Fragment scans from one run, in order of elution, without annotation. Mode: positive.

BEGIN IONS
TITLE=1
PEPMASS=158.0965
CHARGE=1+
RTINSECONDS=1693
53.0393 1
55.9351 2
56.9655 6
57.9355 1
72.0449 3
74.9380 27
75.9359 4
76.9334 13
92.9484 5
94.9439 2
97.9916 3
102.0914 1
106.9921 2
114.0552 1
115.9641 100
116.9614 9
117.9595 56
118.9594 2
125.0025 3
128.9507 3
131.0851 1
133.9745 15
134.9721 3
135.9460 2
135.9699 9
158.0961 52
END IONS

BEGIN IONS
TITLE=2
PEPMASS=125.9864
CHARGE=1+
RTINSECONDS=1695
55.0549 2
56.9655 3
60.9583 17
64.9553 2
67.9354 2
69.0705 2
71.9524 2
72.0095 12
74.0081 2
79.0547 3
81.0147 49
81.0704 3
83.0132 9
83.0496 1
84.0108 2
84.9601 100
85.9635 2
86.0604 1
88.0226 1
90.0200 24
92.0185 4
99.0253 1
102.0222 2
102.9704 8
107.0495 2
109.0287 1
109.1014 3
124.0392 3
END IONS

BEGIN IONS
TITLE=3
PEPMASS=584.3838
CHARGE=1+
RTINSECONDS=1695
57.0704 2
67.0547 2
81.0704 3
83.0860 2
89.0599 4
93.0703 2
95.0853 2
104.1073 3
107.0856 2
119.0854 3
121.1011 2
123.1171 3
133.0859 2
133.1010 2
135.1162 2
145.1008 2
203.1414 3
212.1187 3
219.1521 3
219.1740 100
219.1961 3
220.1776 17
303.2893 2
340.3201 4
348.2066 32
349.2105 7
366.2168 51
367.2203 11
END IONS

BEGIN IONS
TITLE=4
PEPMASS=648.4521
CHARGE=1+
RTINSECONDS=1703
203.1427 1
212.1178 20
213.1215 2
219.1739 100
220.1773 15
224.1179 2
428.2684 2
430.2843 7
431.2875 2
648.4537 1
END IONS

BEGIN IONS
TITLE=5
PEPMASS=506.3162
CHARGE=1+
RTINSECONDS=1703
57.0704 3
67.0548 3
71.0861 3
81.0701 5
83.0858 2
85.1017 2
89.0597 2
93.0699 2
95.0858 3
105.0697 2
107.0856 2
109.1011 2
119.0856 2
161.0949 2
195.0025 2
195.0909 5
203.1439 2
212.1187 11
219.1521 3
219.1739 100
219.1957 2
220.1775 16
288.1490 45
288.1812 3
289.1529 9
324.3206 2
344.1826 2
345.1815 3
END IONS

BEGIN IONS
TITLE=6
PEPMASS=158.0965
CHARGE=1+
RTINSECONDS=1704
55.9351 2
56.9655 7
57.9355 1
72.0449 2
74.9380 28
75.9358 3
76.9335 12
92.9484 5
93.9463 1
94.9438 2
97.9917 3
102.0916 1
106.9922 2
114.0550 1
115.9641 100
116.9613 8
116.9683 1
117.9595 53
118.9595 2
125.0024 3
128.9509 2
131.0855 1
133.9745 14
134.9719 3
135.9455 1
135.9699 9
158.0961 51
END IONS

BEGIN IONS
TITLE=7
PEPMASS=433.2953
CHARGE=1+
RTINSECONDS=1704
94.0654 2
119.0601 2
203.1427 1
204.1463 2
212.1177 58
213.1210 59
214.1243 8
219.1738 79
220.1771 100
221.1802 18
222.1833 1
431.2875 7
END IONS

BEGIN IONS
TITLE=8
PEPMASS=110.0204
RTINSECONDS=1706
55.0548 2
56.9654 2
67.0547 4
69.0706 6
72.9375 3
74.9980 2
77.9992 16
78.9993 3
85.0071 2
86.0066 4
87.0044 100
88.0046 78
89.0023 3
90.9482 1
94.0123 2
95.0120 1
96.0097 8
97.0098 31
98.0078 1
100.0114 4
108.0808 3
END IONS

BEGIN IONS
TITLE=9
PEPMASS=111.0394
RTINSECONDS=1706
55.0548 5
56.9654 4
57.9355 2
67.0547 4
69.0706 9
71.0609 18
72.9375 4
75.9357 2
77.9992 17
78.9992 4
79.9969 2
81.0703 2
83.0859 2
86.0066 3
87.0044 100
88.0046 93
89.0022 42
90.9481 2
95.0121 3
96.0097 10
97.0098 44
98.0075 23
98.9621 2
100.0115 10
106.0152 2
108.9581 2
END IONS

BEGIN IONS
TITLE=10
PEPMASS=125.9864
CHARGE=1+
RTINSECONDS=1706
55.0549 2
56.9654 3
60.9584 23
64.9554 3
67.0548 3
69.0704 3
71.0497 2
71.9523 2
72.0096 21
74.0079 4
79.0544 2
81.0148 64
81.0704 4
83.0132 12
83.0495 2
83.0861 1
84.9601 100
86.0603 2
88.0226 2
90.0200 23
92.0183 3
97.0281 2
102.0221 2
102.9705 8
107.0491 2
108.0444 1
109.1014 4
124.0392 4
END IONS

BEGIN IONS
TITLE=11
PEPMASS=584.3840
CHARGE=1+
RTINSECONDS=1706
67.0547 1
79.0547 1
81.0701 2
89.0600 2
95.0862 2
104.1070 5
107.0855 2
109.1013 1
119.0857 2
121.1009 3
133.0859 1
135.1168 1
145.1009 2
159.1160 2
175.1476 1
203.1446 2
212.1177 3
219.1517 2
219.1740 100
220.1772 15
233.1548 1
250.1338 2
288.8933 1
340.3209 2
348.2065 33
349.2104 7
366.2171 48
367.2199 14
END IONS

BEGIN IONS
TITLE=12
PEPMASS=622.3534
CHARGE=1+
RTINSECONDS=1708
57.0704 1
81.0703 1
87.9710 1
89.0598 3
95.0852 1
104.1071 5
109.0654 2
112.0309 1
195.0913 4
219.1744 4
220.0871 3
310.2154 20
311.2196 5
313.1441 100
313.1737 2
314.1473 18
315.1472 2
622.3545 7
END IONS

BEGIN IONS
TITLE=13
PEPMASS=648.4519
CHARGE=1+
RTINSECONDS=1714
203.1425 1
212.1178 19
213.1214 2
219.1739 100
220.1773 16
224.1180 1
428.2688 2
430.2842 7
431.2871 2
648.4530 1
END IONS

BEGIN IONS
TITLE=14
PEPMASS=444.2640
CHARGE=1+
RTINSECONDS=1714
73.0470 2
89.0600 3
94.0657 2
95.0852 1
104.1071 3
106.0651 2
121.1008 1
151.0387 2
178.1218 2
179.1062 3
195.0915 2
212.1178 51
213.1216 6
219.1743 7
232.9275 2
233.1531 100
233.1882 2
234.1565 17
234.1806 2
250.1790 8
251.1831 3
304.1102 1
311.8635 2
317.1774 1
372.2060 2
388.2000 2
428.2670 9
444.2634 22
END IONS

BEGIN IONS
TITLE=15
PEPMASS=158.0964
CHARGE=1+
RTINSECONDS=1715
55.9350 2
56.9655 7
57.9353 1
72.0449 3
74.9380 28
75.9359 3
76.9334 13
92.9484 5
94.9439 3
97.9916 3
102.0915 1
106.9921 2
114.0549 1
115.9641 100
116.9611 7
116.9680 1
117.9595 55
118.9595 2
125.0024 3
128.9507 3
129.9796 1
131.0854 1
133.9745 15
134.9720 3
135.9453 1
135.9698 8
158.0961 57
END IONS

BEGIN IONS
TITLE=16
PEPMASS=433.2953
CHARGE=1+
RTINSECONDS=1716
94.0654 2
119.0604 2
203.1430 1
204.1461 1
212.1178 57
213.1211 55
214.1245 8
219.1738 78
220.1772 100
221.1803 18
222.1834 1
431.2876 6
END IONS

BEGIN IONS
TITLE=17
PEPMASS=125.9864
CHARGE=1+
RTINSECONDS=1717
55.0550 2
56.9654 3
57.0341 1
57.0705 1
60.9584 17
64.9554 3
69.0704 2
71.9524 3
72.0096 16
74.0082 3
79.0548 2
81.0148 60
81.0704 3
83.0133 11
83.0858 1
83.9302 2
84.0106 2
84.9601 100
88.0226 2
90.0200 21
92.0187 3
97.0282 1
102.0221 2
102.9706 7
107.0494 3
109.1013 4
124.0392 3
125.9863 2
END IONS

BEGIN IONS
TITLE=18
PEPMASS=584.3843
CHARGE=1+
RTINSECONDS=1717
57.0704 2
67.0546 2
81.0702 4
89.0600 4
93.0701 3
95.0855 5
102.1350 2
104.1070 3
107.0852 3
109.1012 4
119.0857 4
121.1009 5
133.0854 3
133.1012 3
145.1006 3
157.1007 4
173.1321 3
203.1416 4
212.1176 5
219.1519 3
219.1738 100
220.1773 18
348.2063 31
349.2100 8
366.1717 3
366.2170 59
367.2202 13
387.0544 2
END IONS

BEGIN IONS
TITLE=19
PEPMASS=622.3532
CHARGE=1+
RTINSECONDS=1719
59.9063 1
64.0889 1
67.0547 2
76.9745 1
79.9358 1
87.0447 2
89.0599 4
95.0492 2
104.1070 5
195.0912 7
212.1168 2
219.1731 6
220.0863 3
234.1848 4
238.0815 1
310.2152 18
311.2188 4
313.1440 100
314.1469 22
470.7583 1
507.0270 2
539.5566 1
546.7285 2
622.3530 7
END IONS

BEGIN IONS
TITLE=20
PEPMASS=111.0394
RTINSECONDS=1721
55.0549 4
56.9653 2
57.9355 3
60.0448 1
63.9844 1
67.0547 3
68.9935 2
69.0705 9
71.0610 16
71.9409 2
72.9376 3
74.9979 2
77.9992 13
78.9992 4
79.9971 3
83.0861 2
86.0067 3
87.0044 98
88.0046 100
89.0021 42
96.0096 10
97.0098 41
98.0075 18
100.0112 7
106.0146 3
109.1010 2
END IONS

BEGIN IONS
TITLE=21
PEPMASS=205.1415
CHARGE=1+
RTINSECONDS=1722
57.0706 10
113.9638 24
115.9641 82
116.0528 4
116.9517 6
121.9575 8
123.9544 3
131.9739 3
133.9742 7
149.0231 38
150.0265 5
165.9906 4
184.0013 6
189.1145 9
203.1429 13
205.1413 100
END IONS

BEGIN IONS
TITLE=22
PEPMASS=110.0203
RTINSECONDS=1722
55.0547 2
56.9653 2
57.9355 2
67.0548 3
67.9904 1
69.0704 7
72.9375 3
74.9980 2
75.9353 1
77.0012 1
77.9992 16
78.9994 4
79.0183 2
81.0702 2
85.0071 2
86.0068 8
87.0044 100
88.0046 90
89.0020 4
93.0028 1
96.0093 8
96.0710 1
97.0097 39
98.0074 2
98.0135 2
100.0113 5
106.0153 1
108.0808 3
END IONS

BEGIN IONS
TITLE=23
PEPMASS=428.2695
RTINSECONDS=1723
212.1174 87
219.1733 100
428.2680 7
END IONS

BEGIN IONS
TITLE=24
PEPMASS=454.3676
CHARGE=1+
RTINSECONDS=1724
57.0704 2
62.0607 3
71.0859 2
83.0858 1
89.0597 1
95.0856 1
155.0097 1
219.1739 100
220.1771 18
313.2731 13
314.2756 3
317.1782 11
318.1802 2
335.1891 2
END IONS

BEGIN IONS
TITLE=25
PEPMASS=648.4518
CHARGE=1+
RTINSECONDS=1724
203.1426 1
212.1176 20
213.1211 3
219.1736 100
220.1770 15
224.1176 2
428.2679 1
430.2840 7
431.2865 2
648.4523 1
END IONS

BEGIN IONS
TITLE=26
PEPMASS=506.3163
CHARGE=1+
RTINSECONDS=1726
57.0705 4
67.0546 4
69.0702 2
71.0861 2
81.0702 5
83.0857 3
89.0598 2
95.0858 4
97.0290 2
97.1017 2
105.0698 2
107.0855 2
109.1012 4
135.1164 2
147.1161 2
195.0909 6
212.1178 15
219.1514 3
219.1739 100
219.1958 3
220.1773 11
288.1188 3
288.1493 48
289.1520 10
315.1628 2
344.1733 2
345.1806 3
504.3000 9
END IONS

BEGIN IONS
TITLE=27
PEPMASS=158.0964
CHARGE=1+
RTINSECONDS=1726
55.9350 2
56.9655 6
57.9355 1
72.0449 3
74.9380 26
75.9359 3
76.9334 14
92.9484 5
94.9438 2
97.9916 2
102.0914 1
106.9923 2
115.9641 100
116.9613 8
116.9680 1
117.9595 56
118.9595 2
125.0027 2
128.9506 2
131.0855 1
133.9745 15
134.9717 2
135.9699 9
158.0961 55
END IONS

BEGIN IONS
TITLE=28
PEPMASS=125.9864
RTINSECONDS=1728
55.0550 2
56.9655 4
57.0705 2
60.9583 22
64.9553 3
67.9354 2
69.0704 3
71.9523 3
72.0095 22
74.0081 3
79.0548 2
81.0147 64
81.0703 3
83.0132 11
83.0494 2
84.0103 2
84.9601 100
86.0604 2
88.0225 2
90.0199 24
92.0183 3
97.0282 2
102.0218 2
102.9704 8
107.0493 2
109.1011 3
124.0392 3
125.9862 2
END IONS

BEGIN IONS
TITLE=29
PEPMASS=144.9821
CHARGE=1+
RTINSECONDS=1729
56.9654 12
60.9583 2
61.0078 3
62.9296 6
70.0131 37
72.0095 2
73.0289 5
74.0969 2
79.0183 100
80.0162 1
81.0147 7
84.9600 2
86.0260 3
88.0235 28
90.0199 2
91.0281 1
97.0079 1
100.1123 2
103.9557 5
120.0235 6
120.9650 1
121.9661 35
122.0191 17
123.9642 5
144.9818 3
END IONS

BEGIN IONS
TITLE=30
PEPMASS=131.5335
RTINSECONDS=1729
56.9656 1
57.0705 2
77.9993 4
78.9993 6
79.0183 3
79.9970 2
87.0044 21
88.0046 100
89.0022 42
90.0009 2
95.0122 2
96.0097 3
97.0098 34
98.0074 17
100.0136 4
101.0113 2
105.0700 1
106.0147 1
111.0203 4
112.0179 2
112.9670 1
113.9637 9
115.9641 26
116.9619 1
116.9719 4
117.9595 11
118.9677 2
END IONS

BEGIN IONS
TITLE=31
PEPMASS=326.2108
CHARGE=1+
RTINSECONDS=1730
57.0706 7
62.0605 2
69.0704 2
71.0860 2
81.0703 1
83.0857 2
84.9600 2
88.0219 17
89.0601 6
94.0652 2
95.0854 3
98.9845 100
109.1014 2
135.1165 1
174.9920 9
177.0909 2
233.1533 10
233.9000 4
234.1568 1
235.8934 1
238.8782 1
243.8834 3
261.8940 5
263.8906 1
270.1483 8
271.1504 2
284.2948 5
326.2115 22
END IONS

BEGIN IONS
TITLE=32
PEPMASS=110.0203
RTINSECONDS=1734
55.0548 2
55.9351 1
56.9653 2
57.9353 1
67.0549 5
69.0704 6
72.9376 3
74.9980 2
77.0131 1
77.9992 14
78.9993 3
79.0179 1
81.0703 2
85.0072 2
86.0067 4
87.0044 100
88.0046 87
89.0019 5
94.0123 2
95.0121 2
96.0095 9
97.0098 30
98.0070 2
98.9609 1
100.0113 6
108.0807 3
END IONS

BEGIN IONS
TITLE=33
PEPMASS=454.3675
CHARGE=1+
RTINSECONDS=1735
57.0705 1
62.0605 2
71.0860 1
81.0702 1
89.0600 2
95.0856 2
219.1739 100
220.1773 17
313.2731 7
314.2761 2
317.1782 18
318.1811 3
335.1880 3
END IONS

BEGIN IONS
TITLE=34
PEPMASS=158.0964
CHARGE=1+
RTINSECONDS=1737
55.9351 2
56.9655 6
72.0449 3
74.9380 26
75.9358 2
76.9334 13
92.9483 5
94.9438 3
97.9916 3
106.9920 2
114.0549 1
115.9641 100
116.9612 6
116.9680 1
117.9595 55
118.9606 1
125.0025 2
128.9503 2
131.0853 1
133.9744 15
134.9717 2
135.9453 1
135.9698 8
158.0961 58
END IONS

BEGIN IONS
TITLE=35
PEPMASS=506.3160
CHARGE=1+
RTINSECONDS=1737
57.0340 2
57.0705 3
67.0547 4
69.0703 2
71.0860 3
81.0702 7
83.0858 3
89.0600 2
95.0857 5
97.1015 2
107.0852 2
109.1011 4
119.0852 3
131.0849 2
195.0913 4
212.1177 10
213.1205 2
219.1517 2
219.1739 100
220.1776 17
226.1232 2
270.3140 3
288.1487 45
289.1527 11
333.1715 2
345.1817 3
504.3013 5
506.3126 2
END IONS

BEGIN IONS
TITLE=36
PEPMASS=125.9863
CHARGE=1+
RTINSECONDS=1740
55.0548 2
56.9654 3
60.9583 24
64.9552 4
67.0549 2
67.9354 3
69.0704 2
71.9524 2
72.0095 19
74.0080 4
79.0547 2
81.0147 66
81.0702 3
83.0132 13
83.0496 2
83.0859 1
84.0106 2
84.0157 2
84.9601 100
85.0763 1
90.0200 28
92.0186 4
97.0280 2
102.9705 7
107.0495 2
109.0651 1
109.1010 3
124.0393 4
END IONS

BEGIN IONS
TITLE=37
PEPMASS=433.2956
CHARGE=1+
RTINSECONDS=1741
94.0654 2
119.0602 2
203.1424 2
204.1463 2
212.1177 60
213.1210 58
214.1243 8
219.1738 80
220.1771 100
221.1802 18
222.1832 1
431.2875 7
END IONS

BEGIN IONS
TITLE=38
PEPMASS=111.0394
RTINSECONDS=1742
55.0548 5
56.9654 3
57.9354 2
60.0452 2
67.0547 4
69.0704 8
71.0610 15
72.9376 3
77.9992 18
78.9991 4
79.0183 2
79.9973 2
83.0860 2
86.0070 2
87.0044 89
88.0046 100
89.0020 40
91.0059 2
95.0121 2
96.0095 6
97.0098 41
98.0075 15
100.0114 8
106.0148 2
109.1012 2
END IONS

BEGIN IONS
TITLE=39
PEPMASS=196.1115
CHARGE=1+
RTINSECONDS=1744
71.9408 2
71.9524 11
72.9376 11
74.9315 3
74.9379 4
83.9302 3
89.0602 2
90.9479 2
92.0498 4
95.0858 4
107.0856 3
109.9587 5
112.9669 10
112.9785 7
113.9637 100
114.9657 3
115.9641 84
121.1010 4
125.9641 4
131.9509 4
131.9741 21
133.9749 15
141.0544 3
154.9898 4
156.9905 3
172.9770 3
177.1633 9
179.1061 3
END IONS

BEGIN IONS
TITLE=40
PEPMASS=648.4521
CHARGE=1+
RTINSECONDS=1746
203.1426 1
212.1178 18
213.1212 2
219.1738 100
220.1772 15
224.1177 2
428.2700 1
430.2845 7
431.2878 2
648.4519 1
END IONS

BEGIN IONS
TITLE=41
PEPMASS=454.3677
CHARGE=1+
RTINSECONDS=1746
57.0704 1
89.0599 2
133.0855 1
219.1739 100
220.1774 16
221.1798 1
313.2740 3
317.1781 19
318.1823 4
335.1882 4
END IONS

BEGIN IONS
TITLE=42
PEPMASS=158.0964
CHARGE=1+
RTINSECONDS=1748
55.9351 2
56.9655 5
57.9355 1
72.0450 2
74.9380 28
75.9359 2
76.9334 14
92.9484 5
94.9439 2
97.9916 2
102.0917 1
106.9921 2
114.0550 1
115.9641 100
116.9610 6
116.9679 1
117.9595 58
118.9591 1
125.0022 2
128.9506 2
129.9796 1
131.0854 1
133.9745 15
134.9718 3
135.9699 9
158.0961 54
END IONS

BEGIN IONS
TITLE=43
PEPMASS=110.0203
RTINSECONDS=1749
55.0547 4
56.9654 4
60.0450 2
67.0547 4
69.0705 6
72.9376 4
74.9981 1
77.9992 18
78.9993 5
79.0181 2
86.0067 6
87.0044 100
88.0046 87
89.0021 4
90.9480 2
94.0119 2
95.0121 2
96.0095 7
97.0098 35
98.0075 2
98.0133 2
100.0115 8
106.0150 2
108.0807 2
END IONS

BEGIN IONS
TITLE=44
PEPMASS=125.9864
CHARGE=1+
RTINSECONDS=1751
55.0549 3
56.9655 3
60.9583 20
64.9552 3
67.0547 2
67.9355 2
69.0705 3
71.0497 2
71.9524 2
72.0095 19
74.0080 2
79.0547 2
81.0147 66
81.0703 4
83.0133 9
83.0860 2
84.0101 3
84.9601 100
85.0651 2
85.9636 2
90.0199 26
92.0185 4
102.0221 2
102.9704 6
107.0494 2
109.0650 2
109.1014 5
124.0393 4
END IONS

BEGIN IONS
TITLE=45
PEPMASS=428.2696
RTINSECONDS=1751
212.1175 89
219.1735 100
234.1843 1
428.2684 9
END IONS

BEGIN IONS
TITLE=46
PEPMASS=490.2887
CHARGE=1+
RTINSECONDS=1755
53.0290 1
57.0706 2
67.0549 2
83.0860 1
89.0596 2
93.0703 1
94.0654 3
95.0857 1
105.0699 2
109.1011 2
119.0603 2
135.0800 9
165.0906 2
208.0602 3
212.0965 2
212.1177 100
212.1389 3
213.1214 14
219.1738 22
220.1767 4
247.9259 5
249.9239 1
252.1133 2
270.1235 5
271.1273 2
419.1781 2
448.0847 2
450.0784 2
END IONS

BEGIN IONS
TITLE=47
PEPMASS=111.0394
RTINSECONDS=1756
55.0549 3
56.9655 2
67.0546 4
69.0705 9
71.0609 16
72.9375 4
74.9979 2
75.9356 2
77.9992 16
78.9992 7
81.0702 2
81.8927 1
83.0859 3
86.0069 2
87.0044 94
88.0046 100
89.0021 41
96.0097 10
97.0098 42
98.0075 20
98.0135 3
98.9612 2
99.0064 2
100.0114 9
106.0149 2
109.1014 3
END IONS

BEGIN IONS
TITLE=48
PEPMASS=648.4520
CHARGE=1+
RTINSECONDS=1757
203.1428 1
212.1178 20
213.1210 3
219.1739 100
220.1773 15
224.1178 2
428.2691 2
430.2845 7
431.2882 2
648.4496 1
END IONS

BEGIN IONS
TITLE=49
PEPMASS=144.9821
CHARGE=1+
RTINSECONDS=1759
56.9655 13
60.9583 2
61.0079 3
62.9297 5
70.0131 37
72.0095 2
73.0289 4
74.0969 1
79.0183 100
80.0163 2
81.0147 6
84.9601 2
86.0261 3
88.0235 28
90.0200 2
91.0281 2
97.0077 1
100.1123 2
102.0338 1
103.9557 4
120.0235 5
120.9648 1
121.9661 34
122.0191 14
123.9642 5
144.9818 2
END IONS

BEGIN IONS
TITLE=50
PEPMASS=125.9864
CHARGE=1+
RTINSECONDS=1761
55.0549 2
56.9654 3
60.9583 21
63.0043 2
64.9553 2
67.0548 2
67.9354 2
69.0704 3
71.9524 2
72.0096 17
74.0081 3
79.0544 3
81.0147 60
81.0702 4
83.0132 10
83.0495 2
84.0103 2
84.9601 100
86.0604 2
88.0226 2
90.0200 21
92.0184 5
102.0223 2
102.9705 8
107.0491 2
109.1013 4
124.0392 4
125.9860 2
END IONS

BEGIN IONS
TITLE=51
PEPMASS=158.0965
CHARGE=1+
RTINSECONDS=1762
55.9351 1
56.9655 5
57.9355 1
72.0449 2
74.9380 26
75.9360 3
76.9334 13
92.9484 5
94.9438 2
97.9917 2
106.9923 2
115.9641 100
116.9613 7
117.9595 53
118.9594 1
125.0023 2
128.9506 2
129.9797 1
131.0855 1
133.9745 15
134.9720 3
135.9461 1
135.9699 8
158.0961 49
END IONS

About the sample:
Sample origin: Nelumbo nucifera
Mass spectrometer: Q Exactive
Study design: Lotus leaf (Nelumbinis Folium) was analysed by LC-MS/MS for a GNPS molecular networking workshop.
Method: Q Exactive
Material: leaf
Data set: Workshop molecular network
